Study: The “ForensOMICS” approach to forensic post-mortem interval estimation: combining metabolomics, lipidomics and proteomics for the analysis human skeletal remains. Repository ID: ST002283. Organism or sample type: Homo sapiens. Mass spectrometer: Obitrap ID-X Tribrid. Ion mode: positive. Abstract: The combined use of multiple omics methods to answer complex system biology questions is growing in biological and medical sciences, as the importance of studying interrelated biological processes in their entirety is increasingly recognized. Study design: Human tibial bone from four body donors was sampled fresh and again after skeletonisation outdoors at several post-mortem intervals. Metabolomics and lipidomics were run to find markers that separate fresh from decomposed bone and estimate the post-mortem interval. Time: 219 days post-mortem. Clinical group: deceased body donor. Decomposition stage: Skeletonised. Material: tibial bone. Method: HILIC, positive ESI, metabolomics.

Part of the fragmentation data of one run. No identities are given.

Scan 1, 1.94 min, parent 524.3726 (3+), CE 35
[133.0853, 999]
[146.0930, 51]
[155.0984, 52]
[161.1167, 62]
[173.4619, 410]
[175.0956, 55]
[177.1113, 581]
[199.1245, 184]
[221.1374, 422]
[229.6511, 65]
[243.1507, 69]
[265.1634, 59]
[309.1896, 70]
[313.3095, 70]
[357.3357, 105]
[397.2434, 64]
[441.2679, 58]
[507.4248, 114]
[547.3316, 56]
[564.3550, 59]
[832.6345, 59]
[920.6896, 51]

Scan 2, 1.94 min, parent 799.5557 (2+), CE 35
[133.0852, 999]
[134.0885, 70]
[161.1167, 67]
[173.4604, 292]
[175.0960, 102]
[177.1113, 524]
[199.1245, 108]
[221.1374, 274]
[243.1501, 147]
[265.1638, 73]
[313.3088, 148]
[353.2165, 73]
[357.3351, 131]
[791.5411, 157]
[799.5536, 370]
[1092.6681, 65]
[1096.7834, 73]
[1136.7089, 61]
[1140.8120, 80]
[1180.7241, 63]
[1185.8417, 92]
[1273.8929, 73]

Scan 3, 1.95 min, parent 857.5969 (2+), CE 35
[173.4538, 178]
[173.4629, 748]
[177.1113, 999]
[178.1145, 145]
[199.1247, 159]
[199.6257, 217]
[221.1374, 592]
[221.6394, 163]
[265.1637, 214]
[283.1740, 185]
[341.3413, 174]
[353.2154, 152]
[385.3672, 245]
[849.5841, 430]
[850.0815, 294]
[859.1021, 298]
[1301.9222, 180]
[1346.9561, 267]
[1389.9792, 146]
[1390.9897, 152]
[1433.9976, 181]
[1478.0160, 174]

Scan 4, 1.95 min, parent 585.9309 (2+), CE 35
[117.0902, 140]
[133.0852, 999]
[134.0884, 96]
[147.3541, 111]
[147.3645, 130]
[147.3743, 78]
[173.4582, 150]
[177.1113, 521]
[178.1151, 72]
[199.1247, 93]
[218.6184, 75]
[221.1372, 228]
[283.1738, 98]
[283.2631, 93]
[309.1893, 92]
[337.4668, 86]
[422.9951, 88]
[491.1647, 96]
[843.5416, 80]
[1038.4857, 110]
[1124.8193, 347]
[1125.8235, 348]

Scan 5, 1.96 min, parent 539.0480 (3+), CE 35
[134.0888, 119]
[146.0934, 104]
[157.4053, 90]
[173.4607, 999]
[177.1113, 934]
[199.1243, 166]
[221.1374, 540]
[236.4040, 105]
[243.1501, 154]
[265.1642, 174]
[283.1742, 140]
[313.3090, 207]
[327.2004, 100]
[353.2165, 153]
[355.1675, 94]
[357.3337, 111]
[373.1948, 120]
[441.2673, 185]
[591.3577, 123]
[635.3848, 161]
[1178.0684, 105]
[1502.1763, 112]

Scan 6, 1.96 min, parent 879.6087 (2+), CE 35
[161.1165, 179]
[173.4562, 778]
[173.4660, 727]
[175.0955, 168]
[177.1113, 999]
[178.1150, 228]
[221.1374, 521]
[300.5240, 172]
[315.1898, 166]
[327.1973, 168]
[341.3397, 393]
[342.3416, 218]
[353.2166, 351]
[385.3662, 252]
[472.0544, 173]
[499.4488, 176]
[665.1255, 181]
[702.6630, 191]
[863.6205, 195]
[1225.7583, 210]
[1330.4973, 216]
[1389.9749, 187]

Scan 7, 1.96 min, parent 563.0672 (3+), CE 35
[147.3159, 138]
[147.3424, 151]
[147.3504, 222]
[147.3601, 246]
[147.3690, 189]
[147.3791, 201]
[173.4595, 330]
[177.1113, 933]
[199.1244, 231]
[221.1373, 590]
[221.6390, 231]
[246.6346, 133]
[283.1729, 204]
[309.1902, 164]
[341.3403, 136]
[386.3746, 160]
[508.6440, 136]
[547.3307, 999]
[710.7311, 132]
[838.7619, 174]
[861.6680, 169]
[1081.8022, 190]

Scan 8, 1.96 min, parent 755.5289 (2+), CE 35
[133.0853, 999]
[173.4631, 611]
[177.1114, 420]
[221.1374, 310]
[229.6507, 85]
[243.1506, 88]
[265.1632, 76]
[313.3092, 237]
[353.2159, 80]
[357.3355, 106]
[397.2435, 69]
[747.0169, 127]
[747.5164, 144]
[755.5285, 389]
[916.5526, 72]
[960.5878, 126]
[1049.6508, 75]
[1092.6664, 96]
[1140.8153, 73]
[1185.8337, 104]
[1228.8674, 89]
[1229.8706, 138]

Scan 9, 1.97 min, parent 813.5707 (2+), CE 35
[173.4588, 999]
[175.0958, 151]
[177.1114, 860]
[178.1147, 163]
[221.1373, 503]
[229.6503, 189]
[243.1509, 160]
[265.1633, 186]
[283.1739, 173]
[341.3409, 274]
[353.2166, 175]
[385.3660, 160]
[386.3709, 153]
[397.2437, 152]
[806.0598, 485]
[917.5673, 143]
[1093.6636, 152]
[1213.8739, 157]
[1214.8757, 150]
[1257.8990, 172]
[1389.9799, 227]
[1435.0055, 156]

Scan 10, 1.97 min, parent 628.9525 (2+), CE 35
[117.0904, 159]
[131.0697, 69]
[133.0852, 999]
[155.0981, 59]
[161.1164, 73]
[173.4587, 428]
[177.1114, 455]
[199.1248, 119]
[221.1374, 323]
[265.1644, 55]
[283.1736, 82]
[297.3128, 59]
[309.1899, 80]
[341.3416, 84]
[353.2163, 65]
[385.3658, 57]
[740.4636, 60]
[828.5142, 67]
[904.6854, 63]
[930.5073, 51]
[1080.7930, 73]
[1212.8744, 255]

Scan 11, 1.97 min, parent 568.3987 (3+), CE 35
[147.3511, 95]
[147.3611, 109]
[175.0958, 111]
[177.1114, 999]
[199.1245, 313]
[221.1375, 648]
[229.6511, 116]
[239.1486, 110]
[243.1507, 158]
[251.6631, 118]
[265.1636, 216]
[283.1736, 152]
[309.1899, 136]
[313.3088, 211]
[353.2158, 137]
[357.3364, 133]
[397.2424, 89]
[551.4490, 99]
[591.3635, 115]
[635.3852, 150]
[679.4105, 100]
[844.0805, 89]

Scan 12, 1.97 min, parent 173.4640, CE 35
[51.4065, 94]
[59.1177, 102]
[67.6799, 100]
[95.1882, 98]
[109.2568, 111]
[121.3898, 94]
[173.4633, 999]

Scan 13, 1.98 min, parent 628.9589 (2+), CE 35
[133.0851, 999]
[134.4476, 347]
[147.3446, 390]
[147.3548, 695]
[147.3639, 565]
[147.3749, 380]
[147.4129, 319]
[156.2104, 392]
[163.5781, 341]
[173.4634, 544]
[177.1111, 726]
[197.6327, 357]
[208.5135, 377]
[241.2417, 516]
[271.0007, 412]
[355.8520, 447]
[409.4676, 402]
[712.9381, 516]
[1212.8661, 962]
[1213.8762, 713]

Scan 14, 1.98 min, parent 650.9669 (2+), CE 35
[117.0903, 169]
[124.0801, 57]
[131.0696, 61]
[133.0852, 999]
[146.0931, 59]
[155.0987, 73]
[173.4581, 330]
[173.4671, 69]
[175.0955, 85]
[177.1113, 473]
[199.1244, 107]
[221.1373, 338]
[243.1494, 53]
[265.1638, 80]
[283.1750, 53]
[341.3412, 134]
[385.3673, 63]
[397.2445, 58]
[740.4567, 67]
[767.4559, 63]
[828.5128, 64]
[1256.8959, 243]

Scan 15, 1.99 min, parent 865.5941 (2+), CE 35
[173.4560, 533]
[173.4657, 528]
[177.1115, 453]
[212.7426, 107]
[221.1375, 189]
[265.1622, 111]
[276.0041, 115]
[284.0609, 115]
[297.0030, 132]
[445.8899, 113]
[619.7741, 117]
[623.1216, 133]
[682.8198, 133]
[734.5034, 119]
[735.5449, 115]
[736.8318, 125]
[857.0746, 133]
[865.6030, 999]
[1180.7185, 139]
[1312.7944, 148]
[1405.9690, 131]
[1539.2750, 136]

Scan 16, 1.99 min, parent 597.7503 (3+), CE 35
[146.0929, 172]
[147.3541, 293]
[147.3637, 212]
[147.3719, 188]
[147.3819, 168]
[173.4616, 265]
[175.0950, 174]
[177.1113, 999]
[199.1243, 377]
[221.1375, 804]
[265.1634, 360]
[313.3087, 259]
[353.2174, 176]
[357.3356, 195]
[625.9391, 157]
[643.4056, 160]
[709.4443, 193]
[723.4345, 201]
[784.4922, 172]
[920.6925, 174]
[1037.2097, 174]
[1148.2725, 191]

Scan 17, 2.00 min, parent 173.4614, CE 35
[50.9648, 941]
[133.9321, 865]
[168.0960, 999]
[170.1074, 844]

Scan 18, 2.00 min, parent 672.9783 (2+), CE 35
[131.0697, 73]
[133.0852, 999]
[161.1169, 83]
[173.4554, 151]
[173.4648, 360]
[175.0957, 78]
[177.1113, 550]
[189.1672, 59]
[221.1376, 337]
[283.1729, 70]
[309.1899, 70]
[341.3408, 122]
[385.3670, 93]
[397.2442, 76]
[650.8906, 61]
[811.4863, 64]
[828.5134, 115]
[872.5374, 159]
[960.5842, 78]
[1080.7889, 81]
[1212.8575, 75]
[1300.9222, 361]

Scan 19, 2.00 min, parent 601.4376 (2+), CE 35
[133.0853, 999]
[147.3318, 299]
[147.3425, 341]
[147.3524, 330]
[147.3630, 481]
[147.3730, 372]
[147.4015, 284]
[173.4568, 335]
[173.4639, 531]
[177.1118, 424]
[217.3432, 265]
[273.4351, 329]
[289.1990, 313]
[334.5146, 291]
[335.9683, 252]
[351.1607, 299]
[391.7574, 290]
[395.0885, 323]
[400.1655, 310]
[496.1881, 346]
[574.5743, 315]
[594.9297, 355]

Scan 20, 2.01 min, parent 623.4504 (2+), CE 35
[117.0905, 155]
[133.0851, 829]
[134.0886, 235]
[173.4597, 999]
[177.1113, 367]
[178.1150, 145]
[221.1371, 123]
[222.1407, 171]
[315.3138, 101]
[373.8946, 103]
[616.9453, 122]
[625.4564, 171]
[655.2186, 96]
[745.4143, 126]
[789.4397, 172]
[833.4693, 153]
[877.4944, 277]
[921.5200, 149]
[925.6416, 115]
[969.6666, 199]
[1013.6855, 156]
[1052.5623, 102]

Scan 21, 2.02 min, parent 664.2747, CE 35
[89.0593, 750]
[133.0855, 616]
[136.8306, 471]
[170.8286, 561]
[313.1200, 592]
[327.0753, 549]
[440.2066, 691]
[496.2676, 999]
[585.5554, 636]
[608.3939, 884]

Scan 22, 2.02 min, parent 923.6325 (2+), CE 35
[163.5058, 423]
[167.2567, 386]
[171.4382, 340]
[173.4622, 999]
[218.6978, 359]
[238.2752, 433]
[248.2892, 477]
[264.6469, 401]
[270.5433, 437]
[295.4745, 443]
[312.7139, 387]
[325.6954, 492]
[347.4981, 461]
[354.3716, 439]
[362.8653, 411]
[470.9869, 438]
[471.8009, 543]
[618.8170, 509]
[698.1388, 483]
[731.8823, 454]
[1072.7648, 502]

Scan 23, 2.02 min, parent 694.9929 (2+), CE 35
[121.1002, 70]
[123.5604, 64]
[124.3205, 78]
[133.0852, 805]
[162.3995, 74]
[173.4612, 999]
[177.1114, 521]
[179.0384, 91]
[199.1245, 190]
[221.1377, 247]
[254.4010, 82]
[281.6493, 104]
[412.0795, 105]
[489.0269, 101]
[639.5357, 113]
[639.6014, 97]
[796.2480, 113]
[840.3010, 104]
[1326.5826, 131]
[1344.9491, 450]

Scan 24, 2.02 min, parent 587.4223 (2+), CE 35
[117.0905, 124]
[133.0852, 999]
[134.0884, 99]
[158.0467, 92]
[173.4550, 351]
[173.4647, 654]
[177.1112, 489]
[199.1245, 125]
[221.1371, 271]
[229.6512, 94]
[243.6512, 87]
[256.2267, 86]
[265.1625, 102]
[285.2781, 108]
[338.7054, 96]
[343.4059, 92]
[423.2986, 182]
[579.4138, 145]
[579.9077, 111]
[829.5144, 129]
[1081.9301, 88]
[1085.4634, 108]

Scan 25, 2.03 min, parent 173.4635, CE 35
[75.9929, 807]
[83.8800, 965]
[84.1187, 832]
[148.9462, 999]

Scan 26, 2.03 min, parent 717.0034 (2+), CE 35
[133.0853, 999]
[161.1165, 74]
[173.4556, 319]
[173.4652, 541]
[175.0962, 75]
[177.1115, 485]
[199.1244, 164]
[221.1378, 312]
[231.1167, 70]
[265.1633, 93]
[309.1906, 93]
[341.3417, 108]
[398.1268, 79]
[447.8048, 94]
[502.4220, 80]
[529.0632, 76]
[828.5179, 88]
[872.5392, 100]
[916.5731, 111]
[1388.9794, 132]
[1403.2612, 88]
[1403.4569, 97]

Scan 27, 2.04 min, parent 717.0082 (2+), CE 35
[130.1752, 79]
[131.0691, 89]
[132.1511, 62]
[133.0852, 999]
[134.0887, 76]
[135.9449, 64]
[136.6827, 77]
[154.0756, 87]
[173.4628, 989]
[177.1113, 438]
[221.1367, 274]
[265.1639, 117]
[280.0646, 78]
[341.3425, 110]
[385.3681, 162]
[586.6577, 99]
[817.5796, 103]
[916.5712, 116]
[1108.8208, 164]
[1371.9385, 115]
[1388.9744, 485]

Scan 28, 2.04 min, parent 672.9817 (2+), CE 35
[118.9821, 90]
[120.6980, 103]
[121.6069, 86]
[128.7152, 85]
[133.0852, 675]
[135.8548, 100]
[151.8694, 110]
[173.4572, 999]
[173.4667, 445]
[175.0960, 160]
[177.1115, 297]
[221.1371, 212]
[254.4968, 151]
[263.4881, 132]
[265.1645, 117]
[309.1909, 130]
[317.6855, 133]
[522.3987, 114]
[719.3376, 130]
[723.3485, 137]
[723.4227, 134]
[1300.9238, 225]

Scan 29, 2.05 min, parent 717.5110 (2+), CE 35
[131.0694, 106]
[133.0853, 999]
[134.0889, 119]
[167.7576, 85]
[173.4544, 206]
[173.4639, 768]
[175.0958, 81]
[177.1113, 461]
[199.1242, 77]
[221.1375, 273]
[265.1637, 97]
[309.1377, 74]
[309.1893, 95]
[385.3669, 113]
[447.4008, 75]
[482.5204, 74]
[521.8287, 78]
[593.3019, 81]
[794.1998, 83]
[1388.9736, 384]
[1389.9768, 416]
[1390.9894, 95]

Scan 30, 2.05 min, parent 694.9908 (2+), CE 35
[131.0692, 123]
[133.0853, 925]
[149.9477, 129]
[152.5050, 104]
[155.9125, 100]
[170.3731, 111]
[173.4568, 999]
[173.4663, 626]
[177.1112, 457]
[212.2331, 119]
[254.4442, 128]
[284.1416, 141]
[353.2167, 155]
[379.0932, 141]
[490.5347, 143]
[604.0990, 136]
[696.4952, 233]
[1346.9677, 157]

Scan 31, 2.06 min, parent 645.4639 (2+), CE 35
[133.0851, 999]
[134.0885, 317]
[138.2430, 198]
[145.4394, 208]
[147.3405, 353]
[147.3506, 344]
[147.3605, 460]
[147.3699, 402]
[147.3790, 259]
[160.1575, 264]
[173.4561, 304]
[173.4636, 492]
[177.1111, 295]
[178.1154, 295]
[262.7159, 258]
[495.8131, 319]
[647.4655, 544]
[730.1722, 335]
[1057.7239, 425]

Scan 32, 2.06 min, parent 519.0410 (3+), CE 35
[131.0697, 63]
[133.0853, 999]
[146.0932, 56]
[155.0984, 83]
[173.4595, 139]
[175.0957, 51]
[177.1114, 602]
[199.1245, 147]
[221.1376, 347]
[221.6393, 47]
[243.1505, 81]
[265.1640, 85]
[283.1746, 62]
[309.1902, 67]
[327.2009, 48]
[341.3414, 92]
[353.2164, 50]
[385.3679, 72]
[547.3321, 59]
[591.3602, 47]
[635.3861, 71]
[816.6370, 50]

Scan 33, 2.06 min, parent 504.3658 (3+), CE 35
[133.0853, 377]
[151.0732, 81]
[165.4644, 72]
[173.4540, 228]
[173.4629, 999]
[174.1933, 76]
[177.1117, 147]
[178.5150, 79]
[203.0345, 83]
[208.5904, 100]
[213.4782, 98]
[221.1371, 100]
[234.1852, 106]
[263.3022, 82]
[404.8373, 109]
[621.5904, 133]
[663.1302, 96]
[776.5345, 105]
[856.9948, 108]
[1157.6509, 103]

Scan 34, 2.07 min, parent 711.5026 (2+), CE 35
[133.0852, 999]
[134.0884, 229]
[173.4588, 763]
[177.1114, 489]
[178.1145, 134]
[221.1372, 192]
[592.3708, 151]
[704.9942, 387]
[713.5082, 447]
[713.9809, 382]
[714.5325, 146]
[877.4905, 131]
[921.5162, 140]
[965.5441, 305]
[1009.5749, 187]
[1013.6930, 274]
[1053.5983, 155]
[1057.7136, 122]
[1101.7302, 153]
[1189.7784, 156]
[1190.7902, 182]
[1233.8188, 198]

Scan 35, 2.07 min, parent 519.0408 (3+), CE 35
[131.0697, 105]
[133.0852, 999]
[140.5889, 75]
[170.1908, 74]
[173.4606, 690]
[177.1113, 541]
[178.1152, 67]
[199.1244, 134]
[221.1376, 334]
[221.4282, 66]
[233.3016, 76]
[244.6275, 78]
[309.1910, 84]
[342.3428, 80]
[379.7118, 82]
[385.3676, 93]
[397.2422, 81]
[503.3049, 276]
[904.0189, 82]
[1025.9651, 88]
[1345.9758, 121]
[1458.7426, 94]

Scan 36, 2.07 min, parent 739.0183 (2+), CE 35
[131.0697, 118]
[133.0852, 916]
[146.0723, 100]
[173.4577, 999]
[173.4672, 373]
[177.1113, 673]
[178.0654, 96]
[182.1966, 106]
[186.4955, 104]
[197.4485, 93]
[199.1245, 226]
[221.1373, 323]
[265.1640, 110]
[309.1892, 159]
[346.5246, 106]
[385.3688, 150]
[470.8635, 113]
[482.8570, 97]
[966.0031, 121]
[1385.8066, 121]
[1432.9972, 417]
[1434.0103, 211]

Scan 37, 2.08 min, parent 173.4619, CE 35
[67.9703, 996]
[78.0083, 999]
[125.1457, 905]

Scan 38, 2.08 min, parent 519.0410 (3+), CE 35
[133.0852, 999]
[134.0887, 69]
[135.0888, 56]
[155.0986, 54]
[173.4549, 113]
[173.4640, 398]
[177.1112, 412]
[178.1145, 56]
[192.7990, 52]
[199.1247, 143]
[199.6259, 85]
[221.1373, 154]
[228.9888, 48]
[239.1478, 54]
[265.1638, 119]
[362.4798, 57]
[415.2543, 58]
[503.3050, 641]
[537.2668, 63]
[765.5829, 62]
[777.9223, 59]
[1279.5426, 64]

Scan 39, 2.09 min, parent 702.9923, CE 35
[85.1012, 86]
[87.0442, 182]
[89.0599, 999]
[108.9891, 36]
[116.9240, 34]
[117.0911, 69]
[133.0863, 483]
[168.0349, 34]
[174.0354, 39]
[177.1126, 204]
[185.9008, 41]
[221.1391, 73]
[293.7634, 39]
[349.3864, 41]
[370.7699, 35]

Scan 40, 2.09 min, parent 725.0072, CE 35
[87.0440, 204]
[89.0598, 999]
[133.0863, 655]
[177.1121, 117]
[188.1199, 105]
[235.8192, 109]
[250.9880, 124]
[413.8754, 110]
[550.4597, 110]

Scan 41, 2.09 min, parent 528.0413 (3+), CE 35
[133.0853, 999]
[134.0885, 79]
[146.0934, 145]
[154.8692, 91]
[164.5863, 99]
[173.4550, 205]
[173.4641, 826]
[177.1113, 422]
[180.6338, 97]
[180.8932, 99]
[198.8991, 97]
[199.1244, 182]
[221.1376, 269]
[238.2936, 109]
[303.4834, 118]
[446.3864, 110]
[470.6639, 131]
[570.8456, 124]
[578.7562, 131]
[689.2925, 138]
[820.0622, 121]
[1104.7756, 116]

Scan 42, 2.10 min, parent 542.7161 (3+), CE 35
[146.0927, 87]
[155.0987, 93]
[173.4500, 98]
[173.4645, 230]
[173.4710, 74]
[177.1113, 999]
[191.0394, 78]
[199.1245, 211]
[217.7366, 102]
[221.1376, 391]
[221.6398, 100]
[265.1640, 235]
[283.1748, 85]
[309.1897, 128]
[318.8888, 92]
[353.2156, 144]
[385.3672, 84]
[475.9089, 83]
[591.3593, 147]
[635.3845, 109]
[663.4333, 90]
[1057.6619, 92]

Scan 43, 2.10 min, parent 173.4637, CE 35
[54.6848, 58]
[56.0702, 65]
[62.3203, 65]
[75.1577, 70]
[75.3081, 59]
[81.7303, 63]
[81.9907, 72]
[83.1218, 67]
[85.1310, 65]
[96.7444, 65]
[108.7597, 72]
[121.5957, 60]
[122.5754, 56]
[173.4606, 999]

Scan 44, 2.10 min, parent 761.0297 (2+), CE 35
[133.0852, 475]
[144.2485, 54]
[149.9196, 66]
[169.1987, 73]
[173.4608, 999]
[177.1114, 249]
[190.8578, 67]
[221.1374, 125]
[224.2032, 75]
[245.3691, 67]
[277.4313, 60]
[289.6912, 73]
[300.0091, 70]
[322.4160, 68]
[423.4091, 75]
[454.9712, 73]
[486.8676, 72]
[520.4089, 80]
[526.9515, 72]
[1155.1829, 77]
[1477.0292, 258]
[1478.0118, 86]

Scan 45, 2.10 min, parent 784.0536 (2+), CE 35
[133.0852, 999]
[135.6323, 90]
[136.5840, 108]
[141.4447, 110]
[147.3459, 179]
[147.3558, 236]
[147.3652, 223]
[147.3743, 120]
[154.0082, 89]
[173.4611, 260]
[177.1113, 481]
[221.1372, 197]
[251.1779, 125]
[359.7282, 135]
[438.9464, 135]
[775.5480, 171]
[784.0609, 669]
[1117.9613, 141]
[1386.9833, 144]
[1521.0500, 438]
[1522.0497, 646]
[1523.0338, 172]

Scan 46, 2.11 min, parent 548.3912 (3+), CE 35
[153.1339, 89]
[173.4624, 999]
[177.1112, 343]
[185.0570, 95]
[190.8121, 102]
[214.5647, 109]
[221.1376, 199]
[243.1517, 109]
[290.0011, 118]
[295.7200, 104]
[344.1291, 127]
[438.1786, 107]
[468.7853, 122]
[587.4939, 116]
[681.4011, 125]
[1136.7295, 116]
[1259.3876, 130]
[1500.6696, 125]

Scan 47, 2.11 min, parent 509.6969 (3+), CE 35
[131.0697, 88]
[133.0851, 999]
[155.0981, 129]
[173.4614, 384]
[175.0959, 75]
[177.1113, 553]
[199.1243, 323]
[221.1374, 394]
[243.1508, 121]
[265.1635, 110]
[283.1737, 86]
[309.1890, 125]
[341.7762, 103]
[353.2169, 118]
[357.3354, 106]
[547.3313, 126]
[635.3819, 102]
[657.5649, 76]
[679.4086, 80]
[832.6306, 83]
[876.6514, 82]
[920.6819, 85]

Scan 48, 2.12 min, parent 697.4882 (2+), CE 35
[133.0852, 999]
[134.0887, 64]
[173.4563, 387]
[173.4659, 307]
[175.0957, 123]
[177.1113, 414]
[221.1375, 211]
[221.6393, 67]
[249.4360, 58]
[265.1634, 92]
[285.2778, 137]
[329.3034, 68]
[353.2153, 90]
[688.9724, 87]
[689.4785, 81]
[697.4861, 287]
[873.5430, 83]
[916.5624, 76]
[960.5900, 78]
[1051.7240, 64]
[1112.7828, 75]
[1157.8057, 98]

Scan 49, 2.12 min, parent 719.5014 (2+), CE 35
[133.0852, 999]
[173.4575, 457]
[173.4670, 173]
[175.0960, 66]
[177.1114, 398]
[199.1241, 67]
[221.1373, 297]
[229.6502, 113]
[243.1505, 107]
[265.1636, 89]
[285.2779, 158]
[309.1889, 107]
[327.7600, 115]
[329.3040, 145]
[353.2152, 121]
[710.9864, 163]
[711.4873, 183]
[719.5015, 253]
[855.5128, 79]
[1068.7551, 72]
[1069.7670, 91]
[1200.8357, 131]

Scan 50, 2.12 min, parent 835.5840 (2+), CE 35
[173.4556, 338]
[173.4652, 518]
[177.1113, 369]
[178.1146, 94]
[221.1375, 144]
[829.0771, 166]
[837.5876, 999]
[838.0813, 587]
[838.5662, 103]
[965.5500, 113]
[1009.5654, 85]
[1085.7449, 88]
[1095.6746, 81]
[1097.6174, 91]
[1141.6483, 124]
[1185.6785, 130]
[1217.8389, 85]
[1229.6958, 127]
[1304.9336, 77]
[1437.9615, 80]
[1481.9834, 126]
[1526.0087, 106]

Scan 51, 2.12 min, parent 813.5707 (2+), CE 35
[147.3442, 158]
[147.3533, 205]
[147.3629, 145]
[147.3730, 160]
[173.4631, 219]
[177.1112, 396]
[178.1150, 124]
[222.1411, 127]
[807.0626, 212]
[807.5616, 145]
[815.5760, 999]
[816.0548, 750]
[816.6392, 181]
[1009.5703, 165]
[1141.6458, 146]
[1261.8503, 159]
[1305.8806, 135]
[1348.9591, 136]
[1349.9111, 129]
[1393.9307, 157]
[1573.0533, 133]
[1586.0359, 156]

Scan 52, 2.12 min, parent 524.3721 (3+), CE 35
[133.0853, 999]
[135.0532, 72]
[151.1942, 78]
[163.0024, 76]
[173.4613, 893]
[177.1112, 540]
[188.5889, 85]
[191.9261, 100]
[199.1245, 195]
[206.2035, 104]
[216.2584, 100]
[221.1372, 281]
[229.6501, 129]
[243.1503, 109]
[283.1748, 114]
[313.3088, 91]
[380.2740, 103]
[485.0520, 101]
[521.2087, 92]
[593.1503, 108]
[635.3803, 129]
[1363.6521, 133]

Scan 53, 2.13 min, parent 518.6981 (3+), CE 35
[133.0851, 999]
[137.7200, 92]
[173.4543, 187]
[173.4635, 970]
[177.1116, 471]
[195.5026, 99]
[199.1245, 224]
[221.1372, 295]
[246.7451, 134]
[248.3409, 110]
[253.5192, 118]
[264.4434, 150]
[292.2507, 113]
[591.0834, 131]
[739.9935, 140]

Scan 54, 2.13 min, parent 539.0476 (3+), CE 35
[134.0885, 207]
[155.0984, 139]
[173.4587, 501]
[177.1113, 999]
[178.1146, 248]
[199.1245, 227]
[199.6262, 108]
[221.1374, 486]
[221.6392, 234]
[222.1406, 161]
[243.1502, 109]
[243.6518, 126]
[244.1534, 105]
[265.1635, 136]
[309.1892, 104]
[313.3090, 157]
[314.3124, 119]
[327.2008, 119]
[357.3354, 121]
[548.3343, 105]
[591.3566, 112]
[873.5428, 108]

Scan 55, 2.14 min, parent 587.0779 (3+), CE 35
[155.0981, 112]
[173.4572, 569]
[173.4666, 316]
[175.0957, 107]
[177.1113, 999]
[199.1245, 276]
[221.1373, 599]
[229.6512, 105]
[243.1501, 191]
[251.6630, 102]
[265.1643, 158]
[341.3407, 179]
[353.2167, 134]
[473.0481, 97]
[828.5112, 117]
[857.5948, 272]
[960.5879, 116]
[1010.8409, 105]
[1268.5859, 111]
[1370.4640, 119]
[1432.4332, 110]
[1649.6517, 121]

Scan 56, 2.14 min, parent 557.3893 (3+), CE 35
[144.2196, 107]
[146.1071, 119]
[153.3487, 112]
[156.7536, 122]
[159.2272, 126]
[163.2642, 100]
[173.4563, 999]
[173.4660, 962]
[177.1114, 606]
[219.0457, 123]
[221.1371, 384]
[232.0722, 132]
[247.8833, 121]
[271.9138, 130]
[363.3708, 140]
[383.3772, 134]
[414.9082, 142]
[647.5157, 195]
[955.1159, 145]
[1129.0156, 160]
[1652.3539, 176]

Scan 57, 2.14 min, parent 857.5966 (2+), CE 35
[147.3524, 171]
[147.3614, 248]
[173.4605, 233]
[177.1114, 518]
[199.6261, 168]
[221.1379, 292]
[843.5048, 162]
[851.0918, 213]
[859.6025, 966]
[860.0888, 999]
[860.5842, 263]
[860.6617, 632]
[1009.5712, 196]
[1053.5945, 222]
[1097.6134, 170]
[1185.6797, 243]
[1305.8831, 204]
[1317.7587, 197]
[1437.9594, 233]
[1481.9828, 214]
[1526.0297, 360]
[1674.0795, 195]

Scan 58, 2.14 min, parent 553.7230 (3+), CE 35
[146.0931, 121]
[155.0982, 114]
[173.4574, 179]
[177.1115, 999]
[178.1148, 250]
[199.1244, 213]
[199.6263, 174]
[221.1377, 500]
[221.6393, 176]
[222.1408, 131]
[243.1507, 143]
[243.6524, 98]
[251.6637, 101]
[252.1656, 109]
[265.1641, 146]
[283.1744, 167]
[309.1898, 132]
[313.3094, 116]
[314.3132, 106]
[353.2165, 104]
[357.3362, 124]
[636.3917, 116]

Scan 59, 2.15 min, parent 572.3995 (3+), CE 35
[142.6008, 111]
[143.1820, 115]
[173.4606, 542]
[175.0955, 177]
[177.1113, 999]
[199.1247, 253]
[213.7995, 135]
[221.1372, 510]
[232.6431, 129]
[232.6765, 115]
[251.6634, 135]
[253.2852, 118]
[265.1622, 141]
[295.0540, 147]
[309.1897, 270]
[341.3393, 231]
[422.4882, 123]
[428.8071, 150]
[492.4310, 155]
[563.4144, 229]
[872.5504, 191]
[1340.0137, 153]

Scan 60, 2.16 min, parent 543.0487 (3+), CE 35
[173.4551, 272]
[173.4638, 999]
[177.1112, 388]
[180.7455, 91]
[195.3460, 108]
[202.3799, 102]
[221.1375, 143]
[223.2065, 110]
[243.1505, 219]
[244.9140, 95]
[335.3772, 103]
[353.2152, 133]
[429.4296, 100]
[615.2747, 102]
[698.2736, 114]
[759.0872, 110]
[828.5191, 116]

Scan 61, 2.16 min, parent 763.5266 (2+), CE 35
[133.0852, 999]
[173.4548, 129]
[173.4640, 616]
[177.1112, 454]
[221.1376, 261]
[283.1744, 111]
[285.2781, 182]
[329.3044, 179]
[353.2171, 122]
[380.8761, 108]
[397.2419, 106]
[613.5277, 99]
[755.0123, 182]
[763.5250, 533]
[1031.6090, 104]
[1048.6515, 142]
[1092.6675, 170]
[1105.2833, 99]
[1180.7185, 136]
[1224.7638, 91]
[1244.8617, 137]
[1258.9271, 100]

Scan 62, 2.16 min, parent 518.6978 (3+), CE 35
[133.0850, 999]
[149.7107, 121]
[160.7412, 116]
[173.4609, 712]
[173.8233, 114]
[177.1112, 564]
[179.5975, 136]
[179.9735, 135]
[199.1243, 285]
[218.8772, 149]
[221.1373, 274]
[233.6057, 128]
[239.1479, 179]
[243.7229, 128]
[253.8512, 146]
[391.1709, 158]
[488.0101, 171]
[500.9688, 141]
[510.7814, 136]
[591.3631, 160]
[663.7547, 134]
[1058.0876, 160]

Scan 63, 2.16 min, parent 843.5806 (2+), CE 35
[173.4575, 999]
[173.4668, 429]
[175.2253, 125]
[177.0731, 120]
[177.1114, 287]
[232.0549, 127]
[232.7354, 131]
[340.6389, 165]
[506.8382, 163]
[780.7000, 148]
[1035.8666, 162]
[1349.9371, 174]
[1427.6215, 180]
